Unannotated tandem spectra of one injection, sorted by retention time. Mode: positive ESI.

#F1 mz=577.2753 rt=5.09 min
Product m/z = 575.314 535.182 195.142 575.353 419.151 227.129 124.957 234.153 429.250 166.098 434.248 78.078 229.083 461.253
intensity = 1.000 0.519 0.491 0.444 0.426 0.417 0.398 0.398 0.389 0.380 0.380 0.370 0.361 0.361

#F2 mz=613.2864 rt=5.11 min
Product m/z = 611.301 195.868 506.193 595.297 93.076 565.453 177.055 245.162 301.924 611.393 397.892 416.158 553.900 573.421
intensity = 1.000 0.195 0.185 0.168 0.161 0.154 0.151 0.151 0.151 0.151 0.144 0.144 0.144 0.144

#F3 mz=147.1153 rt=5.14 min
Product m/z = 129.117 120.114 132.071 103.959 138.121 131.963 111.108 123.998 130.014 133.963 121.970 132.098 108.910 144.988
intensity = 1.000 0.467 0.439 0.417 0.363 0.319 0.313 0.264 0.231 0.220 0.209 0.187 0.181 0.181

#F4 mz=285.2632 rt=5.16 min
Product m/z = 179.089 111.130 131.005 269.293 268.301 173.155 147.090 268.268 155.112 244.957 150.132 244.241 223.096 283.159
intensity = 1.000 0.869 0.786 0.737 0.721 0.705 0.672 0.655 0.639 0.623 0.590 0.590 0.574 0.574

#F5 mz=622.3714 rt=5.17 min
Product m/z = 619.379 615.305 353.307 615.854 431.239 464.888 222.126 437.218 393.218 435.199 188.243 309.081 436.216 528.963
intensity = 1.000 0.938 0.861 0.861 0.784 0.784 0.769 0.769 0.708 0.692 0.677 0.677 0.677 0.677

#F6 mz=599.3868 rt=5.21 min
Product m/z = 597.327 597.375 175.143 254.230 449.014 357.019 538.959 292.041 583.314 327.721 540.101 283.259 597.260 497.211
intensity = 1.000 0.253 0.195 0.185 0.178 0.171 0.171 0.158 0.154 0.151 0.151 0.140 0.140 0.137

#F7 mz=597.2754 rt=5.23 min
Product m/z = 320.927 556.183 536.223 335.180 533.021 594.031 246.869 555.704 595.343 218.102 355.029 465.030 369.107 566.309
intensity = 1.000 0.969 0.750 0.735 0.688 0.688 0.657 0.625 0.625 0.609 0.594 0.594 0.578 0.578

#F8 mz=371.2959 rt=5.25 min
Product m/z = 268.263 269.268 308.991 249.145 309.261 253.220 296.348 287.124 353.969 369.225 213.044 325.161 341.233 242.999
intensity = 1.000 0.243 0.088 0.077 0.077 0.071 0.070 0.069 0.065 0.063 0.060 0.060 0.060 0.059

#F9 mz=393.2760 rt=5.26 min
Product m/z = 263.076 336.311 288.975 333.157 126.053 157.124 268.268 335.304 303.149 333.082 248.153 150.025 211.135 390.693
intensity = 1.000 0.807 0.791 0.774 0.758 0.758 0.758 0.710 0.694 0.677 0.661 0.629 0.629 0.613

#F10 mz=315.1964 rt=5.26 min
Product m/z = 259.018 135.019 144.065 232.934 259.105 100.998 164.826 195.097 151.150 214.974 313.283 279.242 295.216 228.187
intensity = 1.000 0.896 0.776 0.776 0.689 0.672 0.672 0.672 0.655 0.638 0.603 0.569 0.552 0.535

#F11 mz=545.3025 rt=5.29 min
Product m/z = 526.495 172.990 268.269 398.945 219.179 330.099 98.101 371.930 338.951 251.134 319.933 393.321 529.338 134.084
intensity = 1.000 0.880 0.840 0.720 0.693 0.680 0.667 0.667 0.653 0.640 0.626 0.626 0.626 0.600

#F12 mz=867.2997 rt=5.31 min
Product m/z = 453.168 454.172 438.197 739.816 775.870 287.138 429.216 709.312 152.126 303.111 394.320 818.146 493.014 799.668
intensity = 1.000 0.535 0.200 0.197 0.185 0.160 0.160 0.160 0.157 0.154 0.148 0.148 0.145 0.141

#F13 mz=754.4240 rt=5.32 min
Product m/z = 437.192 438.198 439.199 567.229 572.225 319.954 156.954 648.726 121.103 303.142 318.035 318.301 336.150 358.069
intensity = 1.000 0.422 0.137 0.130 0.130 0.127 0.125 0.118 0.116 0.113 0.113 0.113 0.113 0.113

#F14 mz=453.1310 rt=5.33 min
Product m/z = 451.269 420.133 270.971 386.715 419.285 146.931 241.107 361.198 249.157 321.180 338.196 183.030 316.982 347.248
intensity = 1.000 0.925 0.909 0.818 0.773 0.727 0.667 0.652 0.621 0.621 0.606 0.591 0.591 0.576

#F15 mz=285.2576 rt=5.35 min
Product m/z = 195.178 181.126 267.142 135.118 194.051 213.187 283.263 143.109 265.155 121.107 201.766 216.079 253.996 212.838
intensity = 1.000 0.909 0.873 0.855 0.855 0.836 0.800 0.727 0.727 0.673 0.673 0.673 0.673 0.618

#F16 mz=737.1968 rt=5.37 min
Product m/z = 233.158 277.237 646.239 191.107 717.822 438.209 335.133 649.932 519.323 567.607 465.205 589.321 173.095 177.060
intensity = 1.000 0.911 0.893 0.875 0.857 0.839 0.822 0.822 0.786 0.786 0.768 0.732 0.714 0.714

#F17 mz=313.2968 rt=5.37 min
Product m/z = 268.264 294.286 151.123 132.987 311.167 232.927 185.000 279.235 205.192 243.178 251.133 295.232 261.319 179.112
intensity = 1.000 0.822 0.671 0.630 0.617 0.603 0.575 0.575 0.493 0.493 0.425 0.425 0.397 0.356

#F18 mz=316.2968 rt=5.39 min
Product m/z = 216.122 272.105 240.986 263.253 254.053 220.976 269.263 290.316 300.294 161.926 190.862 208.112 238.171 265.268
intensity = 1.000 1.000 0.966 0.966 0.897 0.862 0.862 0.862 0.862 0.845 0.845 0.793 0.793 0.793

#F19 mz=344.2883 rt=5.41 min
Product m/z = 308.296 326.305 309.301 278.287 225.223 327.304 292.275 324.143 279.286 94.072 341.682 161.132 296.300 271.095
intensity = 1.000 0.241 0.236 0.218 0.139 0.088 0.069 0.058 0.054 0.052 0.049 0.048 0.048 0.046

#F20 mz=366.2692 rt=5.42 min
Product m/z = 267.109 275.196 140.958 327.156 260.009 304.189 363.853 184.946 155.085 256.001 278.952 194.087 163.109 321.130
intensity = 1.000 0.984 0.935 0.935 0.903 0.903 0.790 0.774 0.710 0.710 0.661 0.596 0.532 0.532

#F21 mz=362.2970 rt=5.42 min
Product m/z = 326.310 302.159 344.323 93.072 261.120 299.942 319.232 263.079 158.960 279.155 102.054 271.915 360.336 345.322
intensity = 1.000 0.882 0.868 0.721 0.662 0.633 0.603 0.559 0.485 0.485 0.471 0.427 0.427 0.368

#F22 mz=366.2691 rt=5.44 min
Product m/z = 204.076 211.094 268.871 191.107 193.140 275.192 245.006 248.200 319.178 257.186 90.055 279.002 351.166 303.110
intensity = 1.000 0.978 0.978 0.889 0.889 0.867 0.844 0.844 0.844 0.822 0.800 0.800 0.645 0.622

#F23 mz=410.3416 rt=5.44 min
Product m/z = 338.346 366.172 374.193 352.985 261.828 291.245 390.256 394.189 227.031 353.052 352.095 408.275 259.079 376.321
intensity = 1.000 0.787 0.773 0.757 0.666 0.666 0.666 0.651 0.606 0.606 0.591 0.591 0.575 0.575

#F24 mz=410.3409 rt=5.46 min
Product m/z = 335.012 327.213 350.343 278.250 352.996 367.041 123.082 280.213 348.182 350.973 281.076 325.168 349.141 393.360
intensity = 1.000 0.982 0.873 0.818 0.801 0.801 0.764 0.728 0.691 0.691 0.673 0.655 0.655 0.655

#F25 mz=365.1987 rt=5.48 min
Product m/z = 306.000 345.162 351.125 363.203 233.094 260.034 308.987 166.111 250.932 199.907 293.048 363.224 143.888 185.014
intensity = 1.000 0.908 0.892 0.892 0.800 0.769 0.769 0.723 0.708 0.692 0.692 0.677 0.661 0.661

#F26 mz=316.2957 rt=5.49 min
Product m/z = 106.090 149.067 213.797 145.091 297.311 112.946 86.015 105.901 265.045 313.258 109.992 247.048 270.984 161.856
intensity = 1.000 0.781 0.678 0.655 0.632 0.609 0.598 0.586 0.586 0.574 0.563 0.563 0.563 0.540

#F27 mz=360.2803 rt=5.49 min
Product m/z = 255.234 277.025 266.222 206.096 307.125 219.019 307.261 313.220 236.917
intensity = 1.000 0.552 0.500 0.479 0.459 0.427 0.427 0.375 0.323

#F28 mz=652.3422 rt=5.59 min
Product m/z = 338.316 338.101 337.100 383.131 293.208 488.060 390.166 559.054 635.344 339.306 305.103 650.343 369.160 456.717
intensity = 1.000 0.693 0.438 0.395 0.386 0.386 0.377 0.368 0.360 0.351 0.342 0.342 0.316 0.316

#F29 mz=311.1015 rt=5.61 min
Product m/z = 142.941 309.134 95.089 237.993 132.962 127.115 249.179 286.959 293.161 179.147 303.235 309.232 287.114 309.158
intensity = 1.000 0.518 0.491 0.473 0.375 0.366 0.348 0.348 0.312 0.294 0.294 0.294 0.277 0.277

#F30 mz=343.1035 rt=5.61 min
Product m/z = 162.071 200.056 211.129 284.013 211.204 306.111 119.090 163.076 341.264 228.103 317.166 305.109 324.121 341.123
intensity = 1.000 0.983 0.776 0.706 0.621 0.586 0.569 0.552 0.552 0.517 0.483 0.465 0.431 0.327

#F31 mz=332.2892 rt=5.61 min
Product m/z = 274.002 172.039 200.851 135.012 307.265 277.177 330.294 133.099 149.061 316.281 246.307 296.293 118.995 129.017
intensity = 1.000 0.733 0.733 0.717 0.700 0.650 0.617 0.600 0.600 0.550 0.500 0.483 0.450 0.300

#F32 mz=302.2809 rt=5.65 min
Product m/z = 284.297 285.307 264.281 300.070 266.281 165.970 281.704 236.963 137.133 102.977 268.849 284.248 130.846 224.055
intensity = 1.000 0.257 0.179 0.160 0.150 0.147 0.143 0.140 0.137 0.134 0.134 0.134 0.127 0.111

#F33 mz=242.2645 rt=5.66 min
Product m/z = 183.089 198.189 212.102
intensity = 1.000 0.622 0.405

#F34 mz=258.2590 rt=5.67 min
Product m/z = 240.275 167.059 112.993 177.129 241.268 95.089 198.083 143.126 137.138 175.035 135.116 225.197 177.953 248.003
intensity = 1.000 0.889 0.873 0.841 0.810 0.778 0.778 0.762 0.698 0.698 0.683 0.666 0.651 0.651

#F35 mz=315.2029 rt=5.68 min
Product m/z = 116.065 213.986 162.015 210.121 296.317 135.005 155.115 100.137 299.166 197.042 313.322 159.033 161.135 293.904
intensity = 1.000 0.902 0.853 0.820 0.771 0.721 0.689 0.672 0.672 0.640 0.640 0.623 0.574 0.574

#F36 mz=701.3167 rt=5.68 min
Product m/z = 576.689 539.255 539.325 129.103 252.106 541.323 447.295 604.230 204.918 239.931 413.701 619.905 243.067 577.048
intensity = 1.000 0.747 0.747 0.718 0.704 0.662 0.648 0.648 0.620 0.620 0.606 0.606 0.577 0.577

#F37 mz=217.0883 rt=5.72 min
Product m/z = 164.147 109.101 215.199 157.046 158.066
intensity = 1.000 0.678 0.678 0.446 0.411

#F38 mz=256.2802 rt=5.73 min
Product m/z = 221.194 254.164 130.046 237.229 212.125 95.089 123.119 239.201 249.849 196.986 198.091 204.190 185.060 197.193
intensity = 1.000 1.000 0.833 0.833 0.800 0.767 0.767 0.767 0.767 0.750 0.717 0.650 0.634 0.583

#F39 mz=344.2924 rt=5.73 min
Product m/z = 255.231 296.167 271.174 254.897 298.163 303.118 337.180 283.269 147.076 256.211 123.119 325.237 192.198 311.995
intensity = 1.000 0.446 0.423 0.400 0.369 0.362 0.362 0.354 0.315 0.315 0.308 0.308 0.285 0.269

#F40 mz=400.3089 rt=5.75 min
Product m/z = 281.242 282.257 356.238 273.143 345.869 145.099 155.107 289.723 282.286 355.183 154.081 303.187 343.132 344.073
intensity = 1.000 0.669 0.372 0.331 0.310 0.303 0.290 0.283 0.276 0.276 0.228 0.228 0.228 0.214

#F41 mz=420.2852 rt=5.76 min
Product m/z = 355.239 110.077 395.047 104.912 121.029 358.924 247.135 337.099 265.136 213.004 225.113 338.116 382.216 215.947
intensity = 1.000 0.965 0.948 0.877 0.807 0.807 0.790 0.790 0.772 0.737 0.702 0.702 0.702 0.667

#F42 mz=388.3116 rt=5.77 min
Product m/z = 269.248 365.145 270.247 291.133 369.722 109.103 368.839 205.106 229.071 313.230 336.398 341.674 345.148 344.896
intensity = 1.000 0.341 0.300 0.300 0.300 0.271 0.259 0.247 0.247 0.241 0.224 0.224 0.224 0.218

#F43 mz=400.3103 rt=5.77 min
Product m/z = 281.256 296.012 378.668 282.249 108.939 340.660 308.987 235.031 344.135 207.103 363.375 345.240 211.117 340.953
intensity = 1.000 0.780 0.780 0.763 0.745 0.745 0.678 0.661 0.610 0.559 0.559 0.543 0.525 0.525

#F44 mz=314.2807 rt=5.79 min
Product m/z = 296.295 297.297 266.288 253.270 115.043 295.133 271.275 116.072 255.002 225.222 150.972 167.859 135.005 207.212
intensity = 1.000 0.468 0.264 0.191 0.184 0.177 0.171 0.167 0.167 0.164 0.154 0.154 0.151 0.147

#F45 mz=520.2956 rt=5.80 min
Product m/z = 190.964 376.989 184.071 395.482 194.869 331.221 104.107 502.358 306.735 361.277 221.000 384.983 334.135 454.033
intensity = 1.000 0.935 0.902 0.869 0.803 0.787 0.721 0.721 0.689 0.689 0.672 0.623 0.607 0.607

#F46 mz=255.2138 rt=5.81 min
Product m/z = 236.938 250.292 253.105 253.146 217.969 198.091 239.198 136.954 158.028 213.221 220.214 214.144 151.153 195.011
intensity = 1.000 0.869 0.803 0.754 0.688 0.623 0.623 0.606 0.606 0.606 0.606 0.590 0.574 0.574

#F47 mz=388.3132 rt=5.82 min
Product m/z = 191.041 270.175 368.992 386.660 325.079 98.980 269.248 307.154 271.043 127.126 371.255 157.064 373.947 386.067
intensity = 1.000 0.821 0.746 0.746 0.716 0.687 0.672 0.672 0.642 0.627 0.567 0.552 0.537 0.537

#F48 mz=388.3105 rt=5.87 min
Product m/z = 269.251 95.089 189.060 297.970 386.057 371.254 305.221 343.339 383.080 289.167 93.015 233.985 386.339 270.257
intensity = 1.000 0.422 0.383 0.325 0.305 0.299 0.286 0.279 0.273 0.260 0.247 0.240 0.240 0.227

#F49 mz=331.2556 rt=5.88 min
Product m/z = 289.153 119.095 255.984 229.915 243.144 233.100 249.119 233.049 239.247 109.105 290.170 309.218 277.216 313.262
intensity = 1.000 0.273 0.273 0.262 0.251 0.241 0.230 0.214 0.208 0.203 0.198 0.193 0.187 0.187

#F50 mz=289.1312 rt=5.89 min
Product m/z = 233.088 214.074 236.161 273.219 177.033 287.191 285.326 190.113 144.110 116.108 179.001 155.003 161.057 233.110
intensity = 1.000 0.913 0.826 0.695 0.637 0.637 0.565 0.551 0.493 0.478 0.478 0.449 0.391 0.391

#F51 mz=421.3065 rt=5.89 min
Product m/z = 296.297 373.197 251.115 416.003 283.156 357.151 418.251 379.183 149.025 231.066 225.881 321.208 239.041 386.264
intensity = 1.000 0.647 0.588 0.542 0.529 0.529 0.518 0.506 0.494 0.494 0.482 0.471 0.447 0.412

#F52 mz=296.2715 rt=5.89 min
Product m/z = 162.149 257.251 275.259 258.251 131.091 237.217 93.911 294.248 156.095 161.136 277.210 181.156 133.026 187.139
intensity = 1.000 0.970 0.851 0.716 0.687 0.672 0.656 0.656 0.597 0.582 0.582 0.567 0.552 0.552

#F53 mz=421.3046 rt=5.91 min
Product m/z = 296.292 104.084 107.092 335.217 341.240 297.298 391.685 361.981 335.191 419.758 275.160 358.989 389.054 419.234
intensity = 1.000 0.769 0.681 0.652 0.638 0.623 0.609 0.595 0.566 0.536 0.522 0.478 0.478 0.464

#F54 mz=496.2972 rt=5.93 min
Product m/z = 184.078 405.209 201.127 171.046 437.896 244.048 229.207 451.272 177.121 482.265 432.272 223.135 225.119 104.110
intensity = 1.000 0.897 0.794 0.765 0.765 0.735 0.721 0.706 0.691 0.691 0.676 0.662 0.662 0.647

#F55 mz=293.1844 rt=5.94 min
Product m/z = 160.134 161.135 100.084 118.906 202.929 274.217 142.130 140.119 179.134 290.743 202.003 123.128 116.950 273.252
intensity = 1.000 0.676 0.236 0.204 0.204 0.200 0.196 0.188 0.188 0.188 0.176 0.172 0.152 0.144

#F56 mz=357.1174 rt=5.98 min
Product m/z = 338.341 314.184 355.154 296.300 332.195 313.178 239.127 263.108 273.236 211.213 133.100 275.996 267.266 343.173
intensity = 1.000 0.822 0.782 0.743 0.663 0.584 0.574 0.555 0.555 0.535 0.525 0.525 0.515 0.505

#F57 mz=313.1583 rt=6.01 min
Product m/z = 281.758 133.104 123.122 165.043 245.134 279.188 233.222 177.012 212.055 149.061 251.162 236.066 209.985 257.767
intensity = 1.000 0.980 0.960 0.940 0.860 0.860 0.800 0.740 0.660 0.600 0.580 0.540 0.480 0.120

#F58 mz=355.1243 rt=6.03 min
Product m/z = 338.344 314.184 331.189 152.003 194.128 313.184 268.986 185.030 321.326 269.245 331.309 273.146 317.361 333.205
intensity = 1.000 0.991 0.634 0.584 0.574 0.574 0.535 0.475 0.475 0.465 0.446 0.436 0.436 0.436

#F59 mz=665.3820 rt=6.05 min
Product m/z = 284.144 125.001 665.378 211.065 620.429 113.908 413.320 485.377 381.076 294.136 499.721 580.336 357.136 463.019
intensity = 1.000 0.898 0.864 0.763 0.763 0.746 0.746 0.746 0.729 0.695 0.695 0.695 0.678 0.678

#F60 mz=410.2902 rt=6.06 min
Product m/z = 389.289 259.319 364.696 258.183 262.314 271.006 281.183 286.083 132.103 135.005 341.225 213.053 359.245 371.162
intensity = 1.000 0.910 0.910 0.893 0.874 0.874 0.874 0.750 0.678 0.678 0.661 0.643 0.607 0.607

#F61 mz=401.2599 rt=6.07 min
Product m/z = 283.262 299.164 379.125 296.290 306.146 319.193 169.115 313.924 263.893 217.121 242.031 357.248 284.268 141.076
intensity = 1.000 0.775 0.650 0.638 0.638 0.600 0.587 0.587 0.575 0.562 0.550 0.538 0.525 0.513

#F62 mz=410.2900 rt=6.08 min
Product m/z = 221.160 238.168 371.181 127.153 132.107 341.236 392.886 107.969 376.850 295.112 364.313 241.011 368.178 387.235
intensity = 1.000 0.982 0.947 0.858 0.858 0.839 0.839 0.768 0.679 0.643 0.643 0.607 0.607 0.607

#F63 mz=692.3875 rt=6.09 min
Product m/z = 365.137 629.024 217.124 425.357 534.266 690.768 239.207 380.968 135.009 268.956 562.847 608.046 621.396 193.826
intensity = 1.000 0.295 0.278 0.278 0.247 0.229 0.220 0.207 0.203 0.194 0.194 0.194 0.194 0.189

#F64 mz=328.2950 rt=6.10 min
Product m/z = 310.311 285.281 295.085 284.997 312.182 292.299 222.016 287.083 271.941 285.864 302.235 267.265 287.289 311.309
intensity = 1.000 0.218 0.211 0.201 0.183 0.180 0.172 0.166 0.162 0.162 0.162 0.158 0.155 0.155

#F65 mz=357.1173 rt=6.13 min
Product m/z = 338.335 326.019 279.238 95.087 341.303 190.956 220.034 288.136 346.688 314.189 331.308 323.230 297.291 355.254
intensity = 1.000 0.769 0.680 0.641 0.641 0.590 0.590 0.513 0.513 0.500 0.487 0.475 0.462 0.449

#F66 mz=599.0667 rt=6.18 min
Product m/z = 578.137 409.281 577.306 505.655 324.186 401.177 331.196 479.547 460.923 517.873 195.003 206.028 370.944 595.370
intensity = 1.000 0.819 0.778 0.750 0.736 0.708 0.625 0.597 0.583 0.583 0.569 0.556 0.556 0.556

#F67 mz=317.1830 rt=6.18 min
Product m/z = 315.227 315.105 217.195 231.039 251.190 138.955 315.149 173.116 278.168 312.783 272.086
intensity = 1.000 0.289 0.276 0.256 0.256 0.231 0.186 0.173 0.135 0.128 0.122

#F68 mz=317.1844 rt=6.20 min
Product m/z = 315.226 277.174 196.972 133.072 315.102 152.101 199.064 135.005 258.180 109.105 82.910 225.021 313.223
intensity = 1.000 0.303 0.297 0.269 0.263 0.257 0.240 0.194 0.189 0.183 0.137 0.086 0.086

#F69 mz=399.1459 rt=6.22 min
Product m/z = 283.264 397.293 83.902 311.883 390.756 378.862 95.087 121.110 307.098 236.140 341.962 356.178 295.222 303.718
intensity = 1.000 0.248 0.194 0.176 0.176 0.167 0.164 0.164 0.161 0.143 0.140 0.140 0.134 0.134

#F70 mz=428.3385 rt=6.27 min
Product m/z = 309.279 310.291 220.784 82.026 387.063 411.208 217.115 125.099 387.234 133.033 308.253 86.951 127.912 328.168
intensity = 1.000 0.266 0.225 0.217 0.191 0.184 0.180 0.176 0.176 0.169 0.169 0.165 0.165 0.165

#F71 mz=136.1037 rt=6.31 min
Product m/z = 134.083 121.089 133.079 118.042 118.072 115.969 134.125 102.981 88.070
intensity = 1.000 0.707 0.415 0.382 0.374 0.309 0.244 0.179 0.049

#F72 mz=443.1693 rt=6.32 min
Product m/z = 425.337 427.297 342.186 349.814 273.127 323.262 441.306 142.936 381.205 82.113 144.936 174.964 183.191 266.147
intensity = 1.000 0.963 0.945 0.926 0.871 0.871 0.796 0.778 0.741 0.722 0.667 0.648 0.630 0.630

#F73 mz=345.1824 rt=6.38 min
Product m/z = 327.202 343.173 343.379 164.076 315.693 298.892 305.113 105.035 163.081 341.233 302.975 324.333 267.223 86.886
intensity = 1.000 0.551 0.427 0.412 0.397 0.375 0.375 0.287 0.287 0.287 0.235 0.235 0.198 0.147

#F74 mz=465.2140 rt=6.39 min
Product m/z = 385.290 383.159 442.190 365.147 386.296 423.177 310.353 164.992 463.006 341.980 326.821 424.154 214.114 227.193
intensity = 1.000 0.277 0.239 0.223 0.190 0.174 0.171 0.158 0.158 0.155 0.152 0.148 0.145 0.145

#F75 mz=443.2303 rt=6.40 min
Product m/z = 363.309 195.125 319.331 441.272 124.994 257.148 245.159 293.232 112.078 139.072 364.318 211.161 385.178 301.191
intensity = 1.000 0.248 0.237 0.211 0.188 0.184 0.173 0.169 0.165 0.165 0.158 0.154 0.154 0.150

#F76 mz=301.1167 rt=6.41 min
Product m/z = 146.030 153.092 219.087 241.237 258.257 137.021 203.011 138.139 299.363 254.170 299.201 152.035 153.006 166.121
intensity = 1.000 0.927 0.927 0.927 0.855 0.818 0.818 0.764 0.764 0.728 0.709 0.691 0.673 0.673

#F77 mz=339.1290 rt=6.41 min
Product m/z = 301.139 106.855 142.940 279.122 162.132 337.106 98.962 206.153 335.767 222.972
intensity = 1.000 0.833 0.833 0.743 0.682 0.621 0.546 0.530 0.318 0.258

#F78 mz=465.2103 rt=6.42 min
Product m/z = 385.293 386.284 463.279 240.982 302.276 462.416 383.201 268.878 339.192 371.155 366.096 388.289 444.236 421.182
intensity = 1.000 0.612 0.427 0.343 0.303 0.303 0.292 0.287 0.281 0.270 0.264 0.259 0.259 0.253

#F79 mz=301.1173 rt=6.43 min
Product m/z = 243.187 138.177 220.893 229.035 172.104 275.160 275.995 285.262 258.244 189.017 202.096 229.065 210.753 283.085
intensity = 1.000 0.888 0.718 0.648 0.634 0.620 0.606 0.592 0.578 0.563 0.563 0.549 0.521 0.521

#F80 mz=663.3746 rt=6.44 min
Product m/z = 313.284 383.200 315.191 246.144 250.182 358.046 142.943 371.156 661.427 125.092 371.116 242.161 245.141 363.944
intensity = 1.000 0.882 0.750 0.724 0.698 0.698 0.684 0.684 0.684 0.645 0.645 0.618 0.618 0.592

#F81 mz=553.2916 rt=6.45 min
Product m/z = 551.329 535.509 384.268 407.998 355.217 163.131 226.833 219.889 291.196 157.051 223.028 227.199 241.094 133.093
intensity = 1.000 0.545 0.447 0.415 0.406 0.398 0.390 0.366 0.366 0.358 0.358 0.358 0.358 0.350

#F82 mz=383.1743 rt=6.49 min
Product m/z = 378.718 202.997 324.333 357.204 134.088 300.156 326.181 314.997 353.101 153.055 142.137 341.204 381.329 357.237
intensity = 1.000 0.936 0.857 0.794 0.730 0.730 0.730 0.683 0.650 0.619 0.603 0.603 0.587 0.540

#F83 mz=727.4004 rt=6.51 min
Product m/z = 479.246 725.477 200.110 463.255 405.285 397.995 259.117 351.196 218.922 327.926 409.245 594.341 641.349 725.879
intensity = 1.000 0.843 0.771 0.743 0.700 0.686 0.672 0.643 0.628 0.628 0.628 0.615 0.615 0.615

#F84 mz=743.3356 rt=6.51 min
Product m/z = 483.372 484.365 125.100 485.362 120.989 121.112 124.084 135.007 259.159 371.220 456.385 619.206 180.091 741.347
intensity = 1.000 0.459 0.255 0.220 0.216 0.205 0.201 0.189 0.174 0.174 0.166 0.162 0.158 0.158

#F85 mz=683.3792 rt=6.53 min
Product m/z = 597.324 611.338 681.442 199.094 599.382 111.049 315.188 320.998 598.369 247.113 387.227 213.114 267.155 672.445
intensity = 1.000 0.380 0.360 0.285 0.280 0.260 0.245 0.245 0.240 0.235 0.235 0.230 0.230 0.230

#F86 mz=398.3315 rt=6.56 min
Product m/z = 250.091 396.294 351.182 291.235 310.287 315.008 356.061 357.234 200.039 384.152 339.915 234.823 311.728 377.140
intensity = 1.000 0.981 0.961 0.942 0.885 0.865 0.865 0.865 0.846 0.846 0.827 0.789 0.731 0.654

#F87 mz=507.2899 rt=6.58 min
Product m/z = 243.122 300.676 389.215 191.146 258.928 173.139 429.104 344.697 505.337 442.154 123.044 171.087 413.001 93.925
intensity = 1.000 0.753 0.753 0.647 0.647 0.635 0.635 0.600 0.588 0.553 0.541 0.529 0.529 0.518

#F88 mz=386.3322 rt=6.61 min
Product m/z = 297.277 209.118 342.196 345.214 375.210 135.086 302.241 209.176 221.142 255.234 298.283 148.062 355.070 317.208
intensity = 1.000 0.447 0.429 0.420 0.420 0.411 0.411 0.402 0.393 0.393 0.393 0.384 0.357 0.322

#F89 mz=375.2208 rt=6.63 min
Product m/z = 302.210 372.340 128.153 290.862 336.850 314.955 357.327 261.216 356.339 248.112 331.221 373.270 331.112 373.351
intensity = 1.000 0.930 0.895 0.860 0.842 0.789 0.772 0.702 0.684 0.579 0.491 0.491 0.474 0.421

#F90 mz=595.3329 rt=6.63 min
Product m/z = 509.264 499.267 127.043 593.821 118.104 204.067 143.063 407.190 200.101 343.055 591.433 413.195 550.056 227.199
intensity = 1.000 0.955 0.848 0.833 0.773 0.773 0.742 0.742 0.712 0.712 0.712 0.682 0.682 0.651

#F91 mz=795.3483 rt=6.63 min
Product m/z = 675.453 676.472 614.989 135.014 531.358 214.161 527.128 158.108 686.945 755.780 473.071 493.320 531.271 710.361
intensity = 1.000 0.898 0.839 0.750 0.750 0.735 0.633 0.603 0.588 0.588 0.574 0.559 0.559 0.559

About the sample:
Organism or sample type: Homo sapiens
Instrument: maXis
Preparation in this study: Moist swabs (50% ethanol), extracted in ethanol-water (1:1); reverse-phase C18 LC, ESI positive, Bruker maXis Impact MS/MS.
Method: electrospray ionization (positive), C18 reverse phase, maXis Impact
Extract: ethanol-water (1:1)
Material: skin swab
Clinical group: healthy
Project: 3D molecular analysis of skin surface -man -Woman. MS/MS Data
